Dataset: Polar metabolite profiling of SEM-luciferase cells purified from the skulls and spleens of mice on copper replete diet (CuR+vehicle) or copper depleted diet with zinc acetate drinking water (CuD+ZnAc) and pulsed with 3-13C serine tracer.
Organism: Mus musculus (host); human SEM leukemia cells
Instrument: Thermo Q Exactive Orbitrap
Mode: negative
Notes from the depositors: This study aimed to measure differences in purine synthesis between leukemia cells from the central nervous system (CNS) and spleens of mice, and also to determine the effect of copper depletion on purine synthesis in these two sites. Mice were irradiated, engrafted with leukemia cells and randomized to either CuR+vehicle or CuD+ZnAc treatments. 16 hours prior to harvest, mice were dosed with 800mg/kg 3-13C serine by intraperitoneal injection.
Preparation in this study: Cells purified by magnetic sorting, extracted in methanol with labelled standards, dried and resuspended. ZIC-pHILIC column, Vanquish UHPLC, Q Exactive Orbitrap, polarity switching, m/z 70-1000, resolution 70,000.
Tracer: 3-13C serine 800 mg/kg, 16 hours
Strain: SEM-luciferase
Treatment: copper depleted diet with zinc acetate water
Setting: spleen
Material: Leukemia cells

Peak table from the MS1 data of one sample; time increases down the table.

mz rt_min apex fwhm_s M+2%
378.024 2.08 3.4e5 6 -
487.650 2.08 3.2e5 8 -
315.182 2.08 2.5e5 8 -
185.119 2.10 7.6e5 22 -
438.992 2.10 7.3e5 17 -
201.114 2.10 6.6e5 24 -
159.103 2.10 4.9e5 41 -
95.986 2.10 2.7e5 13 -
457.267 2.10 2.7e5 9 -
270.135 2.10 2.4e5 6 -
346.051 2.12 3.1e6 11 -
165.041 2.12 2.3e6 13 -
302.061 2.12 1.4e6 13 -
197.997 2.12 1.2e6 10 -
393.982 2.12 8.7e5 10 -
322.619 2.12 7.2e5 10 -
443.039 2.12 5.2e5 7 -
233.155 2.12 4.9e5 33 -
225.150 2.12 3.8e5 23 -
197.118 2.12 3.1e5 10 -
295.899 2.14 1.2e6 8 -
170.986 2.14 7.8e5 8 -
268.073 2.14 6.9e5 11 -
199.994 2.14 5.3e5 7 -
213.114 2.14 4.1e5 16 -
297.171 2.14 3.8e5 24 -
229.959 2.14 3.1e5 29 -
171.103 2.16 2.6e6 11 -
163.077 2.16 8.1e5 18 -
375.183 2.16 6.8e5 9 -
187.134 2.16 6.1e5 28 -
167.038 2.16 4.8e5 14 -
293.140 2.16 4.7e5 45 -
217.043 2.16 3.9e5 7 -
228.932 2.16 3.6e5 36 -
155.108 2.16 3.1e5 8 -
184.017 2.16 3.0e5 6 -
183.103 2.18 7.2e5 9 -
145.087 2.18 4.4e5 10 -
212.166 2.18 4.0e5 25 -
299.150 2.18 3.3e5 18 -
214.182 2.18 3.3e5 14 -
209.010 2.18 2.8e5 7 -
274.003 2.20 2.6e6 24 -
214.145 2.20 2.1e6 7 -
172.958 2.20 1.7e6 5 -
254.698 2.20 1.7e6 17 -
207.013 2.20 1.4e6 6 -
153.023 2.20 1.1e6 5 -
173.119 2.20 1.1e6 21 -
157.087 2.20 1.1e6 14 -
243.161 2.20 1.0e6 7 -
400.122 2.20 1.0e6 7 -
178.984 2.20 9.7e5 8 -
515.983 2.20 8.8e5 8 -
237.125 2.20 7.2e5 43 -
241.145 2.20 7.1e5 17 -
187.098 2.20 6.6e5 44 -
81.046 2.20 6.3e5 88 -
199.098 2.20 5.9e5 15 -
237.077 2.20 5.7e5 14 -
169.087 2.20 5.4e5 37 -
662.224 2.20 4.9e5 6 -
96.960 2.20 4.4e5 10 -
148.988 2.20 3.9e5 8 -
243.124 2.20 3.3e5 15 -
155.072 2.20 3.1e5 13 -
323.169 2.20 3.1e5 14 -
257.140 2.20 3.1e5 17 -
167.018 2.20 3.0e5 29 -
313.175 2.20 2.9e5 10 -
598.236 2.20 2.8e5 18 -
173.083 2.22 3.2e6 6 -
121.041 2.22 2.7e6 6 -
120.057 2.22 2.1e6 3 -
187.063 2.22 2.0e6 5 -
185.083 2.22 1.9e6 5 -
201.078 2.22 1.5e6 5 -
149.036 2.22 1.5e6 16 -
105.046 2.22 1.3e6 3 -
241.085 2.22 1.2e6 9 -
138.002 2.22 1.2e6 6 -
133.041 2.22 1.2e6 3 -
124.052 2.22 1.1e6 5 -
209.003 2.22 1.0e6 7 -
179.057 2.22 1.0e6 6 -
137.036 2.22 9.7e5 11 -
91.030 2.22 9.2e5 8 -
197.083 2.22 8.2e5 13 -
123.057 2.22 7.0e5 6 -
111.020 2.22 7.0e5 9 -
213.078 2.22 6.7e5 8 -
182.047 2.22 6.4e5 6 -
149.993 2.22 4.2e5 10 -
279.993 2.25 2.0e6 10 -
128.993 2.25 1.4e6 8 -
176.036 2.25 7.0e5 10 -
98.025 2.25 5.0e5 37 -
182.038 2.25 3.9e5 8 -
179.072 2.25 3.5e5 11 -
126.996 2.27 3.5e6 10 -
197.013 2.27 2.8e6 8 -
165.067 2.27 1.9e6 23 -
237.052 2.27 1.7e6 11 -
199.010 2.27 1.0e6 10 -
125.988 2.27 8.6e5 7 -
423.967 2.27 6.2e5 7 -
133.017 2.27 4.5e5 11 -
429.023 2.27 3.7e5 14 -
739.515 2.27 3.1e5 7 -
129.056 2.29 8.8e5 17 -
312.997 2.29 7.1e5 13 -
107.062 2.29 6.4e5 16 -
623.982 2.29 4.6e5 9 -
259.034 2.29 4.4e5 17 -
213.982 2.29 3.6e5 160 -
112.988 2.29 3.3e5 5 -
830.595 2.29 2.6e5 13 -
743.546 2.31 5.6e5 63 -
185.987 2.31 4.4e5 24 -
892.575 2.31 3.6e5 16 -
704.000 2.31 3.4e5 11 -
95.986 2.31 3.4e5 6 -
829.583 2.31 2.9e5 9 -
91.717 2.31 2.5e5 8 -
215.129 2.31 1.8e5 6 -
112.986 2.33 1.2e6 9 -
368.071 2.33 4.2e5 11 -
394.007 2.33 3.1e5 11 -
209.991 2.33 2.8e5 6 -
151.994 2.35 3.1e5 10 -
257.990 2.35 3.0e5 7 -
791.547 2.35 2.9e5 22 -
116.014 2.35 2.8e5 10 -
176.029 2.35 2.5e5 10 -
108.022 2.35 2.5e5 13 -
847.007 2.37 1.2e6 8 -
135.003 2.37 7.9e5 39 -
422.974 2.37 5.2e5 13 -
180.999 2.37 4.9e5 8 -
178.927 2.37 4.6e5 25 -
151.001 2.37 2.9e5 15 -
163.982 2.37 2.2e5 6 -
71.890 2.39 5.5e5 14 -
271.228 2.39 5.4e5 22 -
131.072 2.39 4.3e5 36 -
741.531 2.39 4.3e5 10 -
135.045 2.39 4.1e5 22 -
383.978 2.39 3.2e5 7 -
213.186 2.39 2.8e5 15 -
169.099 2.39 2.4e5 16 -
615.017 2.39 2.1e5 5 -
381.982 2.41 2.9e6 13 -
364.062 2.41 1.4e6 14 -
182.987 2.41 8.7e5 15 -
407.003 2.41 8.7e5 22 -
274.003 2.41 7.2e5 15 -
183.012 2.41 5.2e5 118 -
393.023 2.41 4.4e5 14 -
185.155 2.41 3.9e5 22 -
161.009 2.41 3.7e5 7 -
290.991 2.41 3.4e5 17 -
172.098 2.41 3.3e5 13 -
316.012 2.41 3.3e5 14 -
71.889 2.41 2.9e5 20 -
222.015 2.41 2.9e5 18 -
180.984 2.41 2.8e5 11 -
365.990 2.41 2.5e5 11 -
289.981 2.41 2.4e5 5 -
649.988 2.43 7.8e5 17 -
151.998 2.43 6.8e5 32 -
415.009 2.43 6.0e5 17 -
241.120 2.43 4.8e5 17 -
132.057 2.43 4.3e5 11 -
280.237 2.43 3.2e5 14 -
890.560 2.43 2.9e5 13 -
127.077 2.43 2.3e5 10 -
178.986 2.45 1.6e6 14 -
147.057 2.45 8.8e5 15 -
149.994 2.45 5.6e5 13 -
210.023 2.46 7.0e5 14 -
151.040 2.46 5.6e5 18 -
177.031 2.46 4.4e5 18 -
188.940 2.46 3.3e5 13 -
213.150 2.46 3.2e5 8 -
136.990 2.46 2.6e5 13 -
126.012 2.48 3.3e6 13 30
190.055 2.48 2.3e6 14 -
135.030 2.48 1.6e6 64 -
101.061 2.48 1.4e6 15 -
148.988 2.48 5.1e5 21 -
115.040 2.48 5.0e5 15 -
148.999 2.48 4.7e5 33 -
158.127 2.48 4.2e5 8 -
101.036 2.48 3.8e5 103 -
192.999 2.48 3.6e5 10 -
215.129 2.48 3.0e5 8 -
261.937 2.50 2.6e6 11 -
178.986 2.50 1.5e6 5 -
212.012 2.50 5.8e5 10 -
